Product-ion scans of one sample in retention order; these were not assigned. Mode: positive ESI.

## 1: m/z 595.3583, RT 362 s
131.067:2 133.063:3 133.082:15 147.080:3 166.077:2 175.098:2 177.108:11 188.105:7 191.098:2 195.117:2 210.113:4 221.137:3 261.121:2 283.170:9 284.173:2 349.121:2 349.179:6 393.213:6 394.208:3 415.251:2 437.241:8 479.238:2 481.201:2 481.260:6 483.249:2 495.264:2 525.292:10 529.821:3 539.271:3 569.309:12 570.301:2 583.302:4 592.354:4 593.313:2 595.363:100

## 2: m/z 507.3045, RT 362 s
104.104:8 121.061:3 133.083:12 144.078:2 147.073:5 163.076:3 175.093:3 177.109:12 184.072:5 191.085:3 199.094:3 217.104:2 221.131:5 243.111:5 261.131:9 283.172:4 305.147:9 349.177:13 393.209:16 407.198:5 437.193:5 437.235:12 438.240:5 445.270:27 446.271:10 447.290:2 451.209:5 481.254:12 482.259:4 495.252:10 504.330:3 507.303:100

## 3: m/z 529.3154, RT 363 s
121.065:6 133.083:26 147.076:7 165.087:11 175.109:5 177.109:16 188.098:14 191.104:6 199.099:10 209.111:9 231.173:11 261.128:5 273.218:6 275.188:8 283.180:6 305.144:10 349.186:11 393.160:8 393.204:15 394.211:6 401.281:5 403.237:5 407.202:8 437.210:6 437.242:9 451.229:12 481.260:26 482.271:8 495.261:12 525.255:14 525.286:13 526.296:5 529.313:100

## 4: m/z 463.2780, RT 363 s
109.064:9 111.061:10 133.083:20 147.041:9 147.077:18 147.106:8 155.081:8 173.085:12 176.995:11 177.104:11 189.155:8 199.093:16 217.098:13 253.181:9 261.126:23 273.218:9 305.152:12 306.155:9 329.180:10 347.160:13 349.183:14 377.196:9 393.213:35 407.211:8 417.232:28 418.226:10 419.235:9 419.253:10 420.219:8 421.215:9 437.163:8 437.224:18 451.238:25 460.266:8 461.336:9 463.275:100

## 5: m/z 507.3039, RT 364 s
104.103:7 111.039:6 127.037:5 133.079:35 147.073:13 155.068:6 175.108:6 177.112:14 184.066:11 191.099:7 200.089:5 221.145:8 239.152:5 243.121:6 261.124:8 283.177:6 305.121:7 305.154:16 349.178:10 393.170:5 393.217:12 407.204:6 437.228:14 445.272:42 446.279:14 451.226:9 481.173:6 481.268:13 482.266:8 495.238:12 505.305:6 507.311:100

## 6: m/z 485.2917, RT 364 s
104.101:96 105.107:12 121.057:7 124.991:7 133.081:33 134.082:7 147.080:17 173.089:9 177.112:20 184.071:100 189.120:10 191.102:11 209.114:7 216.095:7 231.169:17 239.149:9 261.134:28 299.289:7 320.186:8 349.142:7 349.184:23 359.201:10 393.204:17 407.198:8 437.233:31 438.243:11 451.208:15 481.256:15 482.254:11 482.298:14 482.363:77 483.264:8 483.324:13 483.362:25 485.285:91

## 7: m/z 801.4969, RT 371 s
133.081:1 156.081:1 177.106:1 184.070:2 229.093:1 277.195:1 278.222:1 359.215:1 797.496:1 801.497:100

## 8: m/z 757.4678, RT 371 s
278.221:1 757.471:100

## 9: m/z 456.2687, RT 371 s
99.025:12 107.050:13 121.065:12 122.061:13 133.071:16 135.003:13 135.072:13 147.075:26 147.120:16 149.019:12 161.123:14 177.109:34 187.143:21 191.106:14 211.201:15 229.100:19 233.188:33 243.119:16 281.308:14 303.131:13 305.244:12 316.182:11 339.210:13 375.192:17 391.318:13 407.198:35 421.135:13 438.381:12 451.240:24 453.303:14 456.269:100

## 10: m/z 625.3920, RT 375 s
331.950:1 393.974:1 455.987:1 475.990:1 477.990:1 540.004:3 541.006:1 558.016:1 622.027:15 623.032:4 625.392:100

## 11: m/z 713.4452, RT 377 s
713.149:1 713.444:100

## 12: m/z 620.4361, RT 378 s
121.059:15 133.083:37 147.076:22 149.092:5 165.089:17 177.110:12 191.105:6 193.118:5 209.118:9 221.136:5 233.187:58 234.185:8 269.940:7 277.214:62 278.216:9 289.938:6 331.952:12 333.950:7 351.948:7 391.974:5 393.966:28 413.973:13 415.973:16 455.988:19 457.986:7 475.995:21 477.989:42 539.889:6 540.004:100 541.007:11 558.015:37 617.365:7 617.851:7 617.887:6 618.373:7 620.438:9

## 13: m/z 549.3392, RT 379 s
121.060:1 127.034:1 177.111:1 199.097:1 247.202:1 291.236:1 407.208:1 425.213:1 451.234:1 549.338:100

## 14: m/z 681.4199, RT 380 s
121.058:1 133.084:3 144.074:1 166.092:1 177.112:3 188.102:1 199.094:1 247.205:5 248.202:1 273.221:1 283.169:1 291.229:3 292.232:1 331.173:1 363.186:1 407.173:1 407.207:1 419.238:1 451.229:2 452.243:1 495.245:1 539.290:1 617.368:1 622.030:1 681.418:100

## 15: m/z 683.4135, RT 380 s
121.060:1 133.082:5 144.073:3 166.086:2 177.109:4 188.104:2 210.115:2 247.205:3 291.228:4 407.201:2 451.233:2 495.246:1 680.920:1 681.419:51 683.412:100

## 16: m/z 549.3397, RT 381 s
121.060:3 127.032:1 133.081:3 155.065:1 171.061:2 177.108:2 199.092:2 221.137:1 247.202:3 248.207:1 271.145:1 287.149:1 291.233:2 331.174:1 363.177:1 407.204:2 408.201:1 419.224:1 425.192:1 425.218:1 451.224:2 465.246:2 495.256:2 549.338:100

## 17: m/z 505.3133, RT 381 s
121.059:2 127.031:1 133.081:4 155.062:2 165.087:1 171.060:1 177.108:1 184.070:1 199.094:1 215.084:1 232.091:1 243.119:2 247.205:4 248.207:1 271.148:1 287.149:2 291.225:1 363.164:1 375.204:2 381.191:2 407.200:3 408.201:1 419.216:1 451.231:2 479.251:1 495.237:1 505.311:100

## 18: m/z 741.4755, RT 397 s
741.476:100

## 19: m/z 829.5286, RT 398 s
829.164:1 829.529:100

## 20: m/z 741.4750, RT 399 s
741.476:100

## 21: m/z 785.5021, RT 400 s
184.067:1 785.502:100

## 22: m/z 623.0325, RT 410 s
165.086:12 167.997:4 185.956:5 245.936:8 246.919:6 247.928:6 269.945:8 287.948:5 289.939:11 290.935:6 309.936:4 331.956:14 333.942:4 350.955:4 351.963:10 352.950:5 354.945:5 373.962:9 391.978:4 393.970:24 395.974:5 411.983:4 413.975:14 415.979:17 455.984:18 457.975:6 475.998:22 477.991:44 478.983:6 540.005:94 541.011:13 558.018:32 619.442:4 620.425:8 621.402:4 623.034:100

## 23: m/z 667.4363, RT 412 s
134.993:1 184.065:1 244.072:1 321.277:1 340.020:1 389.265:1 486.242:1 544.237:1 664.456:1 664.488:1 665.411:2 667.438:100

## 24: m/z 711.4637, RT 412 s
175.021:2 177.133:1 273.000:1 282.964:1 640.401:1 653.439:1 711.464:100

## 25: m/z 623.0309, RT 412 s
248.982:5 287.945:4 289.937:7 290.927:6 291.934:4 309.957:6 311.001:3 329.960:5 331.010:3 331.950:12 333.950:10 351.936:4 351.965:8 353.956:6 371.975:4 373.960:6 391.967:4 393.970:19 395.966:7 413.976:22 415.970:18 416.949:4 455.987:22 457.979:7 475.994:18 476.998:3 477.910:3 477.991:30 478.982:4 540.009:100 541.011:12 558.016:30 559.030:5 602.028:3 623.033:89

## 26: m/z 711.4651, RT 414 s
134.997:3 149.015:2 201.028:2 319.252:2 347.192:7 348.207:2 389.260:2 390.258:2 419.224:2 435.260:1 707.490:2 711.464:100

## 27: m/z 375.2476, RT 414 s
165.050:7 244.956:5 289.089:6 375.247:100

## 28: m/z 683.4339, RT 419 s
134.998:1 183.107:1 184.076:1 215.084:1 216.917:1 251.037:1 255.199:1 287.140:1 372.769:1 435.220:1 597.300:1 614.376:1 622.037:1 681.240:1 681.284:1 681.414:5 683.434:100

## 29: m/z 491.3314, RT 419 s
111.032:4 127.038:3 140.062:3 149.025:3 176.983:3 186.077:3 189.996:3 199.101:5 202.067:3 243.121:5 337.151:3 377.198:4 488.364:3 491.332:100

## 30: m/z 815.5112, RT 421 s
124.999:3 184.071:100 185.037:2 185.077:7 284.910:2 358.949:2 359.221:2 507.362:3 683.445:3 813.397:3 813.504:4 815.511:87

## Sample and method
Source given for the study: animalia
MS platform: maXis
Preparation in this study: Bile extracts, positive mode LC-MS/MS on a Bruker maXis instrument.
Material: bile
Method: positive mode LC-MS/MS, maXis
Study: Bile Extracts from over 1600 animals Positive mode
